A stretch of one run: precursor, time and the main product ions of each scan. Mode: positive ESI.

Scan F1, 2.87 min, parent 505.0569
181.0490 <1000>
181.9619 <605>
185.0971 <789>
235.0771 <684>
261.1119 <671>
329.1346 <592>
333.0742 <750>
403.1348 <671>
418.1718 <724>
430.0769 <697>

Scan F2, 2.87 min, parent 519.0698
199.1873 <706>
216.8985 <765>
236.8317 <735>
263.1126 <706>
266.0919 <897>
339.1156 <676>
351.3388 <735>
352.6754 <706>
476.0755 <897>
517.3213 <1000>

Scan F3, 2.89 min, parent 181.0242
97.0664 <607>
101.0630 <696>
108.0216 <857>
110.0399 <536>
122.0619 <1000>
123.0057 <929>
129.8983 <1000>
159.9762 <571>
163.9649 <589>
179.1461 <875>

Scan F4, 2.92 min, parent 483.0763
131.0826 <275>
153.0540 <271>
181.0504 <1000>
199.0592 <311>
283.0792 <311>
283.1511 <286>
311.1024 <286>
343.0977 <322>
429.1360 <281>
471.9375 <275>

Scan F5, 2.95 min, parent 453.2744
127.0395 <506>
296.0421 <506>
298.1997 <596>
311.1516 <562>
364.0591 <573>
396.1766 <506>
405.1468 <618>
435.3503 <550>
445.3892 <1000>
451.2222 <932>

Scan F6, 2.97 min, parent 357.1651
143.0975 <697>
175.0784 <724>
193.9893 <1000>
216.1288 <684>
293.1491 <737>
301.0725 <724>
320.0780 <921>
324.7122 <697>
341.2073 <724>
349.2454 <947>

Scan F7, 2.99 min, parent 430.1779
99.0447 <510>
102.0998 <435>
123.1206 <987>
159.0643 <1000>
216.1225 <864>
217.1280 <374>
297.7975 <381>
305.3622 <401>
341.1225 <381>
428.1470 <374>

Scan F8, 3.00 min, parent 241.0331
111.0462 <860>
122.9516 <660>
133.1043 <1000>
140.0784 <760>
152.9718 <760>
167.0701 <840>
207.1341 <940>
223.0967 <880>
239.0876 <900>
239.1429 <760>

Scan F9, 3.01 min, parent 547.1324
208.0718 <815>
261.0859 <677>
284.0656 <723>
308.1611 <723>
341.0272 <677>
358.0921 <754>
371.1518 <1000>
425.9636 <677>
482.2869 <739>
544.7119 <938>

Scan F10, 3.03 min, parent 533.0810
203.9106 <1000>
207.1085 <800>
209.1612 <872>
267.1464 <891>
267.9699 <818>
268.1621 <800>
343.1693 <818>
359.0794 <836>
446.7130 <818>
517.1036 <782>

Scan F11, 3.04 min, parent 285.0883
121.0309 <649>
188.0817 <675>
209.1556 <740>
223.1086 <662>
233.1194 <597>
235.0283 <584>
238.1811 <649>
238.2609 <844>
283.1242 <1000>
283.2782 <597>

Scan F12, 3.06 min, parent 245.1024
113.0982 <728>
143.0333 <629>
143.1119 <679>
149.1446 <555>
162.1127 <741>
171.0990 <667>
183.1018 <605>
186.0595 <704>
191.1507 <568>
214.0867 <1000>

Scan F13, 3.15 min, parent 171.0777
97.1005 <669>
107.0834 <316>
125.0999 <1000>
126.1096 <271>
126.9779 <158>
130.0112 <684>
130.9916 <278>
135.0792 <218>
143.1094 <278>
145.0633 <368>

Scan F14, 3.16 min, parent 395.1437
133.0929 <526>
140.9183 <386>
142.1019 <412>
167.0755 <395>
211.0911 <807>
221.1333 <412>
319.7400 <517>
379.1380 <412>
379.2621 <456>
393.1882 <1000>

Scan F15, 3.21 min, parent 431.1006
110.0733 <500>
121.0680 <432>
147.9536 <483>
201.0451 <415>
203.9504 <466>
210.0861 <364>
212.1505 <381>
361.0922 <466>
377.1953 <381>
429.1465 <1000>

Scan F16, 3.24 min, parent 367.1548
119.0511 <510>
148.0455 <551>
189.1309 <480>
206.0645 <572>
253.0712 <561>
254.2566 <653>
297.1662 <510>
309.1596 <582>
324.0993 <1000>
365.1922 <704>

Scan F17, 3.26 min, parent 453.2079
223.0520 <739>
249.0229 <710>
252.1162 <725>
364.1845 <696>
368.0875 <826>
433.2461 <681>
435.2424 <696>
451.1868 <986>
451.2335 <1000>
451.2925 <826>

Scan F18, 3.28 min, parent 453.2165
147.0497 <487>
250.1515 <409>
262.1320 <504>
324.0994 <400>
328.1170 <487>
337.0918 <400>
341.2294 <383>
353.1574 <391>
413.1569 <469>
451.2216 <1000>

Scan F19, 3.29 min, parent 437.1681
211.0794 <533>
214.1348 <547>
235.1105 <814>
247.1048 <667>
311.1586 <640>
339.3462 <587>
341.1265 <720>
400.1554 <747>
401.2070 <560>
435.1997 <1000>

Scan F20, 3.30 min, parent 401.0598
148.0358 <742>
158.9182 <645>
161.0956 <726>
181.0555 <709>
222.1226 <677>
265.0850 <936>
352.0587 <774>
375.0031 <709>
379.1068 <1000>
398.3381 <645>

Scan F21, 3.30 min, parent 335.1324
111.9855 <1000>
130.9436 <1000>
167.0720 <1000>
181.0233 <755>
181.0474 <898>
209.0000 <816>
217.0448 <878>
289.1153 <837>
299.1522 <979>
314.2023 <796>

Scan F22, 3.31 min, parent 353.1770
218.1691 <273>
222.1641 <325>
275.3428 <318>
283.1473 <279>
302.1645 <376>
321.1397 <286>
323.8987 <286>
340.1237 <357>
351.1799 <480>
351.2125 <1000>

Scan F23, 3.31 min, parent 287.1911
127.1124 <292>
149.1006 <274>
186.1787 <286>
189.7718 <286>
202.0762 <343>
238.0795 <257>
241.1413 <274>
248.2383 <269>
285.0692 <286>
285.2822 <1000>

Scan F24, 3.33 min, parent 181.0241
88.9393 <138>
111.9687 <202>
125.0256 <182>
139.9607 <170>
141.9619 <368>
150.8504 <186>
155.0760 <182>
156.1408 <1000>
157.1446 <146>
165.0674 <194>

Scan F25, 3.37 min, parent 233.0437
100.9710 <789>
108.9925 <772>
137.1291 <754>
142.0806 <737>
190.9609 <719>
194.0033 <807>
198.2419 <1000>
202.0424 <965>
217.1213 <877>
221.0949 <947>

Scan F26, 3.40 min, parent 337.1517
128.8323 <567>
135.0445 <489>
195.1162 <578>
251.1187 <500>
301.0898 <511>
317.0236 <444>
319.1851 <467>
326.0981 <523>
335.1145 <556>
335.1774 <1000>

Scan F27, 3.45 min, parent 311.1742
132.9759 <351>
139.1122 <321>
155.0786 <381>
193.0122 <336>
193.1643 <425>
251.1124 <328>
251.1376 <358>
252.1288 <351>
289.0478 <373>
309.1611 <1000>

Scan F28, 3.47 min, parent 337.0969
93.0794 <339>
120.0019 <402>
180.0021 <354>
245.1691 <386>
277.0992 <370>
293.8686 <370>
295.1526 <346>
323.0363 <362>
335.1136 <402>
335.1837 <1000>

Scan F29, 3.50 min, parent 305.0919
143.0857 <473>
144.0585 <483>
167.1064 <527>
173.9981 <517>
176.0647 <550>
180.0210 <604>
238.9988 <483>
272.2415 <571>
289.1293 <1000>
303.1169 <462>

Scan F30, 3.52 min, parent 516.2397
173.0988 <419>
177.1132 <385>
265.1598 <1000>
269.0821 <436>
275.9246 <402>
351.7865 <393>
372.0920 <393>
494.2917 <444>
506.4886 <410>
514.1623 <393>

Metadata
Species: Homo sapiens
Mass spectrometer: maXis
This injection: extract: ethanol-water (1:1); clinical group: healthy; material: skin swab; method: electrospray ionization (positive), C18 reverse phase, maXis Impact
Data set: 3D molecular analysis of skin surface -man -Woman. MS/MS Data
